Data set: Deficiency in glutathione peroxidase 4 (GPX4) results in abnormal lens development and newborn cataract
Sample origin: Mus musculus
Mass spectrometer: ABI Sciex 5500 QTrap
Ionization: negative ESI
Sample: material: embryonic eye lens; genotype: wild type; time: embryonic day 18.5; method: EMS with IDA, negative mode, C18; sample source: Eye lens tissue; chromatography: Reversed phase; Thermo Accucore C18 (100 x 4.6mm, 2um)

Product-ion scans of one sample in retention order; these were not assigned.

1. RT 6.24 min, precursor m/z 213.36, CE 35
213.50 999
155.48 176
197.28 156
168.38 49
192.58 42
152.32 33
192.21 29
156.22 24
148.24 22
170.52 22
164.28 11
138.87 5

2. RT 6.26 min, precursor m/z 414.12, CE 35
353.48 999
373.41 999
393.54 933
156.39 629
345.50 500
241.46 369
220.45 347
158.31 326
200.56 304
245.08 304
309.47 304
333.51 304
367.50 304
269.42 260
240.57 174
305.62 174
349.77 174
112.27 130
369.55 130

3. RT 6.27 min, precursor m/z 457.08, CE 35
416.39 999
436.44 881
376.45 492
396.41 440
316.55 355
312.40 331
352.45 331
356.39 322
304.45 294
332.28 265
372.35 260
308.32 232
370.55 218
328.46 180
336.38 175
350.44 171
318.62 166
392.30 161
358.56 156
174.12 142
302.70 137
390.58 128

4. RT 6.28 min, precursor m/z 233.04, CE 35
214.29 999
233.34 229
186.37 179
192.37 155
212.61 148
188.39 132
120.18 70
116.08 58
204.29 47
165.98 39
186.91 23

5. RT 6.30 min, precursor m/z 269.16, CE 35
248.36 999
228.42 478
208.21 460
164.32 234
204.41 226
220.32 182
184.27 174
140.52 130
193.16 122
154.52 113
188.09 104
144.57 87
178.42 87
182.57 87
250.50 70
200.93 52
134.44 43
198.28 43

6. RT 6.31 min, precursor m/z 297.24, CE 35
276.29 999
256.30 992
232.32 750
228.34 621
250.68 568
236.37 509
212.33 477
278.44 477
192.33 437
172.25 366
252.51 339
160.17 313
232.96 300
234.60 294
190.56 281
249.46 281
112.23 261
248.22 248
209.14 202
216.48 183
194.56 170
183.00 137

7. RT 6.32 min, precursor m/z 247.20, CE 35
200.55 999
226.37 575
206.26 243
178.31 191
176.22 188
198.22 168
186.38 139
202.53 129
156.64 123
247.40 120
166.50 103
140.80 84
198.85 84
218.37 78
118.43 71
174.58 71
132.36 68
180.42 68
199.38 61
142.12 58
162.35 55
201.26 55

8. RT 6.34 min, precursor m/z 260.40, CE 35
213.45 999
260.32 111
155.43 94
214.41 80
154.33 28
220.42 23

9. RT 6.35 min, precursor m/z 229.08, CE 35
160.63 999
180.62 999
208.28 823
188.28 745
164.53 666
210.36 353
182.13 274
229.44 274
184.44 157
140.30 98
142.74 78
174.46 78
180.07 78

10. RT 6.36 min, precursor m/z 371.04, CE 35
352.26 999
330.45 995
350.49 944
310.37 482
290.25 326
244.55 271
240.46 255
302.40 231
304.33 215
306.43 195
194.51 183
216.59 183
266.40 179
308.31 175
316.54 151
326.61 143
284.52 131
220.33 119
180.12 115
170.17 111
164.38 104
270.44 100

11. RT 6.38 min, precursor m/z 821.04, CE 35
820.78 999
410.15 777
676.67 666
486.55 611
740.72 592
636.59 574
576.35 518
428.56 481
462.65 462
304.42 444
496.53 444
534.70 370
552.50 370
574.51 370
494.51 333
510.41 333
620.88 333
356.31 296
572.51 278
390.56 259
490.45 259
598.68 240

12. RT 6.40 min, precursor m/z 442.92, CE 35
402.45 999
382.37 824
422.44 807
342.50 745
318.42 689
336.30 559
362.53 519
298.22 446
322.37 435
338.50 401
302.53 355
314.24 327
358.43 310
334.43 305
424.29 305
320.36 271
310.60 265
352.34 248
326.44 226
316.39 220
226.24 214
354.45 209

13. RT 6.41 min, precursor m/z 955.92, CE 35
610.92 999
347.80 166
381.33 100

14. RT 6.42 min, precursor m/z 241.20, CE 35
132.34 999
220.42 806
196.24 698
116.39 526
154.32 494
136.39 387
160.94 387
241.18 365
222.40 301
180.36 247
192.59 204
156.34 183
198.52 183
130.33 150
133.16 150
150.24 140
178.13 129
200.36 129
158.26 97
108.32 86

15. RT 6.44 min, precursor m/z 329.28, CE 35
308.39 999
288.45 379
268.38 234
176.28 224
224.42 221
244.46 208
282.73 191
223.11 178
284.57 165
220.42 155
112.27 152
242.19 142
204.49 139
280.17 139
248.32 132
282.33 128
264.44 125
228.27 115
190.43 112
260.46 112
146.13 102
184.33 99

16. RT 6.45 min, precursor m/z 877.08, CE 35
836.80 999
716.53 760
418.48 608
876.93 586
424.56 521
632.70 500
494.40 456
324.52 391
856.77 369
334.53 348
364.38 348
572.75 348
648.68 348
548.60 326
692.72 326
358.36 304
636.52 304
816.76 304
370.51 282
472.33 282
360.38 261
602.61 261

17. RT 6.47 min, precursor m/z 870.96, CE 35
552.59 999
586.62 940
532.56 823
564.43 744
728.64 646
790.57 588
850.65 509
540.62 470
596.52 470
360.36 450
562.33 450
636.65 450
644.68 450
462.30 431
588.57 431
323.94 411
426.24 411
584.66 411
678.72 411
304.34 392
336.60 392
364.64 392

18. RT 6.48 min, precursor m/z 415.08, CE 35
334.44 999
374.35 885
354.38 866
310.42 837
394.31 714
358.67 533
314.43 390
306.53 323
300.46 300
308.61 300
326.41 300
250.40 266
330.68 252
290.39 243
328.65 224
244.67 219
230.16 171
253.80 162
346.63 157
292.39 147
304.33 147
376.56 133

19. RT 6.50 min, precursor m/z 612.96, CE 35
612.62 999
382.36 770
592.53 516
408.44 420
448.40 414
428.42 401
404.31 382
388.43 318
402.35 274
572.60 274
380.70 267
552.49 267
492.57 235
512.33 235
468.47 229
420.53 210
574.63 210
430.31 204
446.36 204
376.59 197
384.51 197
422.43 197

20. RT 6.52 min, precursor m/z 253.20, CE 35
232.44 999
168.28 587
192.58 461
212.26 426
188.88 279
166.28 203
207.00 189
172.50 168
204.64 147
152.18 84
149.95 70
128.17 56
206.13 49
235.26 28

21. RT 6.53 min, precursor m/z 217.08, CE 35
156.47 999
196.43 481
176.31 427
170.37 418
132.26 354
112.23 318
168.39 309
152.33 291
172.20 291
201.47 127
110.38 109
140.28 109
188.28 109
177.15 82
153.10 54
198.31 54
146.06 45

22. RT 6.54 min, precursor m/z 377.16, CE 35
316.36 999
356.38 802
336.40 746
358.41 156
360.60 151
292.45 140
308.51 128
332.55 128
244.21 115
312.44 107
328.47 87
232.32 77
204.71 69
220.54 69
246.48 69
252.47 69
288.45 64
296.42 64
256.32 61
188.40 59
310.99 56
180.60 54

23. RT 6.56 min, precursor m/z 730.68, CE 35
650.61 999
566.75 993
534.64 828
730.90 621
546.58 603
710.65 597
526.55 542
482.42 536
630.72 493
364.39 469
535.66 469
352.54 451
384.51 451
382.59 439
606.65 414
300.65 402
586.66 396
506.49 378
350.48 365
544.56 353
426.38 347
690.69 341

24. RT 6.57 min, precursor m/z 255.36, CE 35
210.40 999
255.35 872
214.39 597
194.42 586
234.39 563
150.36 516
142.39 448
170.65 379
152.25 367
104.18 356
170.28 356
190.23 344
166.30 310
186.30 310
206.04 275
208.63 195
126.36 138
236.91 69
120.16 57
151.14 34

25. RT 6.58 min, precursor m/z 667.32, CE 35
254.68 999
667.15 503
428.83 76
255.49 23

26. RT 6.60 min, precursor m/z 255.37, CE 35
142.51 999
234.55 375
132.14 250
153.57 187

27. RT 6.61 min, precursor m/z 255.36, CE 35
170.31 999
214.40 856
234.46 820
152.46 773
208.29 594
194.49 583
166.46 523
255.47 523
237.44 464
190.32 404
164.55 238
195.08 202
126.25 190
192.53 190
104.24 167
186.51 167
145.99 119
154.16 119
138.09 95
146.88 95
196.12 95
187.18 48

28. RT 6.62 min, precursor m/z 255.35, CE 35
170.28 999
194.42 847
214.20 847
142.27 696
234.19 506
210.50 480
166.84 354
236.38 215
104.41 190
150.54 126
208.74 126
152.35 114
186.34 114
190.50 114
124.16 101
174.59 101
166.37 89
128.12 63
194.88 51

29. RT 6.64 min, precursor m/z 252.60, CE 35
252.44 999
232.46 141
212.40 75
148.26 64
168.32 62
192.58 49
204.35 46
206.54 45
208.48 36
164.34 29
166.35 29
168.96 26
234.58 25
128.34 23
160.56 22
180.32 20
144.15 15
214.14 6

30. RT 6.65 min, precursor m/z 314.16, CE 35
267.46 999
295.82 268
255.73 247
314.30 237
163.68 216
209.25 206
222.60 185
249.18 185
169.92 124
181.68 124
205.32 124
273.31 124
183.32 113
163.18 103
229.36 103
206.92 93
231.24 93
277.63 93
247.56 82
293.16 82
211.33 72
295.15 62
